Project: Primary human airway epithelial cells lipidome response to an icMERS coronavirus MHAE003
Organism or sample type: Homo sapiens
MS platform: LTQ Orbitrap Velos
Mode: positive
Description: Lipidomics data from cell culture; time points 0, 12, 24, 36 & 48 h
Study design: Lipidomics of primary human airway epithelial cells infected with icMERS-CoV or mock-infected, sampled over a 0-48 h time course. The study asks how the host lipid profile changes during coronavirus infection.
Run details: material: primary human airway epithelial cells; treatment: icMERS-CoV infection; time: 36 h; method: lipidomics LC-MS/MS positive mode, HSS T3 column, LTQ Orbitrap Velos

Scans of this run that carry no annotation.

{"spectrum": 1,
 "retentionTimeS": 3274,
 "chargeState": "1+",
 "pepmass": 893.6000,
 "MZ": [592.9784, 608.4490, 628.6819, 629.5985, 631.1915, 632.0468, 632.9113, 633.7902, 663.7281, 748.8745, 760.8269, 762.8822, 835.9788, 857.9950, 858.9683, 861.9575, 875.8733, 876.8062],
 "i": [7, 15, 8, 9, 9, 9, 16, 47, 8, 22, 12, 39, 7, 15, 12, 100, 52, 17]}

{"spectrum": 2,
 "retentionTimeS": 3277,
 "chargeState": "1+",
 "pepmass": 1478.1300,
 "MZ": [692.7609, 693.7772, 694.7758, 706.8262, 707.7802, 720.8138, 732.7820, 746.7540, 758.8302, 784.8330, 785.8334, 786.7845, 798.8303, 799.9374, 967.8652, 968.8888, 1418.4166, 1419.5776],
 "i": [99, 100, 17, 11, 12, 5, 16, 21, 6, 64, 87, 21, 14, 16, 9, 14, 7, 6]}

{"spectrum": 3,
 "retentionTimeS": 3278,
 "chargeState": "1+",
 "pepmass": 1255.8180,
 "MZ": [337.9822, 525.9882, 614.6003, 635.5789, 716.7769, 720.0774, 746.8723, 759.6509, 760.7961, 784.1689, 802.8387, 834.4623, 997.4783, 1051.0167, 1054.9363, 1073.2595, 1180.0007, 1195.6754],
 "i": [27, 37, 45, 47, 51, 30, 100, 39, 27, 33, 24, 35, 25, 34, 42, 33, 35, 40]}

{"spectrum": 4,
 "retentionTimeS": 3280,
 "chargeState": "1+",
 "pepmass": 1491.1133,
 "MZ": [706.8180, 707.9319, 732.8287, 733.8432, 734.8195, 746.8704, 747.9585, 758.8549, 759.8773, 760.8591, 772.8917, 773.9032, 784.9142, 785.8873, 929.9771, 942.9985, 1432.4351, 1433.5717],
 "i": [6, 6, 41, 37, 10, 100, 9, 46, 49, 23, 6, 8, 7, 8, 4, 4, 4, 5]}

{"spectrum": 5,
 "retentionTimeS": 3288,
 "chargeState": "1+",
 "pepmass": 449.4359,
 "MZ": [109.1282, 123.1334, 137.1345, 151.1797, 169.1860, 197.2089, 207.2368, 211.2146, 225.2539, 235.2939, 239.2731, 253.3109, 267.2914, 281.3332, 291.3560, 309.3859, 430.7345, 432.5023],
 "i": [16, 27, 24, 30, 27, 34, 25, 46, 63, 21, 65, 63, 85, 94, 28, 100, 10, 10]}

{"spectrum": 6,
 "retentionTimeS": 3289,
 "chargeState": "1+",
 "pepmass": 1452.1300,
 "MZ": [692.2315, 692.8705, 693.8255, 694.7960, 706.8081, 707.8473, 746.8633, 758.8488, 759.8514, 760.8489, 772.8827, 773.8763, 774.8323, 876.8842, 941.9591, 942.9410, 1392.5072, 1393.5221],
 "i": [4, 100, 94, 20, 13, 11, 4, 65, 79, 17, 13, 17, 4, 4, 9, 14, 9, 4]}

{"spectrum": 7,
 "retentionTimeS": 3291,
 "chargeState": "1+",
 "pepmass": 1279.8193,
 "MZ": [487.8420, 687.2188, 718.7147, 787.7438, 813.7765, 820.4557, 840.4065, 988.0259, 989.2449, 1030.0829, 1049.0690, 1076.4680, 1079.0514, 1136.1625, 1162.6165, 1165.8191, 1261.4871, 1262.2454],
 "i": [13, 11, 10, 11, 12, 25, 28, 68, 100, 16, 11, 11, 13, 43, 12, 12, 69, 19]}

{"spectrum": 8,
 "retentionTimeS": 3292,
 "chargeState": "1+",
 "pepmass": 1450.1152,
 "MZ": [690.8198, 692.7611, 693.8123, 706.7918, 716.8134, 717.8560, 718.7759, 732.8289, 733.8065, 734.8235, 746.9291, 758.8276, 759.9364, 772.8619, 875.8469, 942.0054, 1391.4844],
 "i": [2, 100, 2, 10, 7, 8, 3, 7, 8, 2, 3, 67, 4, 14, 2, 11, 5]}

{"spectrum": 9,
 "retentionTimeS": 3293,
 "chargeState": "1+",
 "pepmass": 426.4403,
 "MZ": [155.1632, 184.2277, 191.2417, 225.2043, 231.2643, 257.7124, 328.6536, 335.2141, 340.8315, 364.9272, 367.4241, 380.6986, 383.7184, 388.7131, 390.9670, 396.6566],
 "i": [12, 53, 30, 18, 21, 12, 30, 16, 25, 9, 30, 23, 26, 16, 39, 100]}

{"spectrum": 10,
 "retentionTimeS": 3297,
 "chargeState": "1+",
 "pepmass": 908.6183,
 "MZ": [311.3628, 341.4050, 429.9447, 498.6647, 546.6736, 558.5132, 588.8607, 608.5045, 670.0775, 723.8126, 737.9084, 785.9208, 795.7120, 845.1980, 854.2793, 881.2047, 890.9685, 893.9708],
 "i": [100, 35, 43, 28, 58, 35, 33, 33, 39, 46, 29, 29, 46, 28, 55, 30, 82, 33]}

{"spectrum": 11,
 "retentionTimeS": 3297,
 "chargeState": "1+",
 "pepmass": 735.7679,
 "MZ": [101.9367, 109.9898, 124.9980, 184.0728, 185.0759, 186.0768, 296.8401, 368.3885, 369.3910, 393.4146, 425.2734, 442.2585, 481.8522, 486.4112, 500.5735],
 "i": [2, 3, 3, 100, 16, 4, 3, 27, 30, 2, 2, 3, 2, 3, 3]}

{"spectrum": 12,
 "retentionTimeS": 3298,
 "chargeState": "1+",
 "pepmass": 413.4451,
 "MZ": [113.0348, 129.0975, 157.1696, 192.8709, 227.2582, 245.2006, 301.3605, 313.3009, 326.8809, 330.0298, 341.8418, 342.6783, 343.6782, 369.9671, 371.3794, 394.6750, 398.0214],
 "i": [5, 20, 5, 8, 8, 8, 25, 19, 7, 11, 14, 28, 19, 53, 21, 100, 5]}

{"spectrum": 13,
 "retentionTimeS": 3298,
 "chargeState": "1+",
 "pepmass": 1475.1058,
 "MZ": [690.8264, 716.8049, 717.8075, 730.8771, 731.8226, 732.8412, 742.9117, 758.8411, 759.8444, 772.9197, 773.8975, 784.9803, 843.9445, 899.9175, 941.9460, 942.9484, 1415.5581, 1416.6277],
 "i": [3, 100, 35, 13, 4, 2, 3, 100, 40, 19, 7, 2, 2, 7, 8, 4, 6, 3]}

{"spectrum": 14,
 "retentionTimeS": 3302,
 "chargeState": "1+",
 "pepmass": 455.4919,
 "MZ": [245.2735, 338.6556, 341.6520, 355.7999, 359.6652, 367.4321, 368.6640, 376.6660, 384.8443, 394.7168, 396.3873, 399.4268, 400.0997, 407.7232, 413.3618, 419.7001, 427.6590, 438.5089],
 "i": [8, 12, 8, 13, 9, 15, 14, 6, 7, 73, 10, 44, 10, 12, 14, 12, 12, 100]}

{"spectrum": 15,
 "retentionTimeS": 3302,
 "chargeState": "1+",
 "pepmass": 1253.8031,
 "MZ": [548.6224, 591.6190, 599.1019, 615.7898, 639.8854, 716.5869, 766.6890, 865.9810, 887.9988, 940.8635, 963.1381, 997.9712, 1050.0970, 1110.9973, 1203.3632, 1222.3197, 1226.1769, 1236.3099],
 "i": [28, 34, 27, 24, 27, 60, 20, 41, 28, 49, 31, 27, 65, 38, 75, 43, 29, 100]}

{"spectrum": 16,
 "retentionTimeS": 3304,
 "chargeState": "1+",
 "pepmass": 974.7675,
 "MZ": [281.2471, 282.2506, 309.2781, 310.2817, 368.3874, 383.1399, 439.2021, 495.2640, 551.3271, 605.5235, 607.3900],
 "i": [7, 5, 6, 5, 9, 4, 37, 100, 59, 2, 8]}

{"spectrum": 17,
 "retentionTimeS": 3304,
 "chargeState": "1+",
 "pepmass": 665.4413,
 "MZ": [184.1910, 497.6668, 524.7387, 552.7344, 553.6232, 601.8031, 606.0456, 606.7573, 607.6516, 608.6298, 609.7118, 619.8260, 629.7703, 630.7344, 633.8008, 647.0105, 647.8707, 648.9131],
 "i": [15, 6, 13, 10, 10, 6, 8, 9, 28, 92, 100, 7, 9, 20, 7, 58, 69, 35]}

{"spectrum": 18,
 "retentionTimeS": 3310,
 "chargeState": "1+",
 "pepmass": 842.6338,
 "MZ": [184.1863, 532.3746, 655.9331, 656.8833, 657.8719, 784.8932, 785.9921],
 "i": [22, 3, 9, 10, 100, 48, 3]}

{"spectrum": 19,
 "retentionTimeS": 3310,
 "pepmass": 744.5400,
 "MZ": [184.1627, 185.1091, 186.1302, 601.7403, 602.7614, 603.7760],
 "i": [26, 5, 3, 8, 12, 100]}

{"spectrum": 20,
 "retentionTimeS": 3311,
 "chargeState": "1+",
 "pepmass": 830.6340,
 "MZ": [184.0807, 184.9843, 224.2784, 575.8145, 631.8673, 643.8688, 644.9729, 645.7957, 647.7706, 664.0656, 743.3489, 770.8624, 771.7225, 772.9165, 794.9355, 798.8932, 812.8271, 813.8029],
 "i": [84, 7, 5, 25, 11, 10, 23, 100, 14, 5, 14, 11, 70, 41, 6, 9, 33, 16]}

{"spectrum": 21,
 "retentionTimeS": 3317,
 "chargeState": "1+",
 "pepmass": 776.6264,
 "MZ": [95.0854, 97.1010, 124.9995, 184.0728, 185.0765, 186.0773, 187.0806],
 "i": [2, 3, 3, 100, 32, 30, 7]}

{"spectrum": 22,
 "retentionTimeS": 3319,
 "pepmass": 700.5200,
 "MZ": [95.0855, 106.9195, 106.9230, 129.0542, 141.0003, 178.1667, 275.1288, 309.2427, 310.2460, 316.8132, 335.2559, 336.2602, 337.2627, 364.2603, 365.2610, 366.2657, 424.1812, 638.7350],
 "i": [6, 5, 5, 10, 5, 8, 5, 15, 16, 5, 52, 100, 71, 13, 27, 15, 6, 5]}

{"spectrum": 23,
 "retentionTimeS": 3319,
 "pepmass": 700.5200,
 "MZ": [335.3731, 336.3706, 337.3699, 364.3836, 365.3926, 366.3704, 390.4008, 391.4051, 392.4062, 559.8304, 681.6974, 682.7308],
 "i": [14, 25, 11, 71, 100, 43, 10, 13, 8, 4, 20, 34]}

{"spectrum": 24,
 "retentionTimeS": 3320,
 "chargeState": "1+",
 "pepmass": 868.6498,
 "MZ": [184.1692, 184.9098, 602.8065, 611.8214, 682.8167, 683.8632, 684.9773, 754.9355, 757.1342, 793.0448, 794.4427, 809.0028, 810.1119, 811.0154, 820.1173, 836.9108, 851.0187, 852.0734],
 "i": [37, 6, 6, 5, 22, 74, 8, 5, 9, 8, 5, 5, 15, 100, 6, 5, 30, 7]}

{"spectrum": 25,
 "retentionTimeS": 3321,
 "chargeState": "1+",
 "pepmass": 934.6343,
 "MZ": [349.3866, 605.7461, 611.6150, 629.8690, 655.8860, 668.7789, 674.8677, 705.7188, 748.9921, 775.0673, 874.1306, 875.9465, 877.0151, 899.1310, 899.9591, 916.0870, 917.0906, 918.0699],
 "i": [27, 30, 64, 27, 26, 38, 64, 30, 51, 27, 42, 68, 42, 28, 100, 28, 69, 61]}

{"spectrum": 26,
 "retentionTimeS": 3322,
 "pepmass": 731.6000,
 "MZ": [184.1170, 713.8573],
 "i": [100, 19]}

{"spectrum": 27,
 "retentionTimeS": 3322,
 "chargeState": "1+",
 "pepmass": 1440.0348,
 "MZ": [601.7361, 602.7570, 693.9828, 698.7659, 699.7354, 708.7904, 718.7577, 719.8099, 720.8938, 721.9467, 722.8594, 723.7506, 733.9113, 742.7626, 743.8418, 903.9753, 965.0327, 966.1489],
 "i": [100, 79, 3, 19, 20, 3, 7, 14, 9, 11, 9, 3, 4, 79, 59, 2, 9, 16]}

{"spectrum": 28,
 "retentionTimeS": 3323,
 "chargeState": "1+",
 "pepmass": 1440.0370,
 "MZ": [364.3856, 557.8014, 601.7413, 602.6194, 698.7066, 718.9255, 719.8070, 720.8732, 721.8763, 722.8897, 733.8036, 734.9341, 735.9182, 742.6858, 746.9347, 903.0376, 904.0360, 965.2061],
 "i": [7, 3, 100, 4, 31, 11, 27, 28, 13, 2, 2, 8, 3, 79, 2, 3, 3, 8]}

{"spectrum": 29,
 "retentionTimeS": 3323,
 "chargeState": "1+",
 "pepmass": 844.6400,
 "MZ": [184.0831, 262.2371, 560.4958, 589.7640, 625.7823, 657.7465, 658.9048, 659.8534, 660.9178, 661.9323, 703.9200, 742.5760, 760.0720, 784.9424, 785.9387, 786.8748, 826.9885, 827.8137],
 "i": [63, 2, 3, 16, 2, 10, 11, 100, 3, 3, 5, 3, 3, 3, 3, 9, 31, 5]}

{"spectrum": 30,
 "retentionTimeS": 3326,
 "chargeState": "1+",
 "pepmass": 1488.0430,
 "MZ": [364.3686, 698.7165, 699.8729, 704.9297, 716.7676, 717.8323, 718.7700, 719.8755, 730.8466, 731.8693, 742.9321, 759.0272, 772.8074, 773.8785, 784.9329, 785.9481, 786.8867, 941.7765],
 "i": [9, 14, 16, 14, 94, 30, 10, 11, 19, 24, 12, 18, 100, 38, 19, 9, 11, 20]}
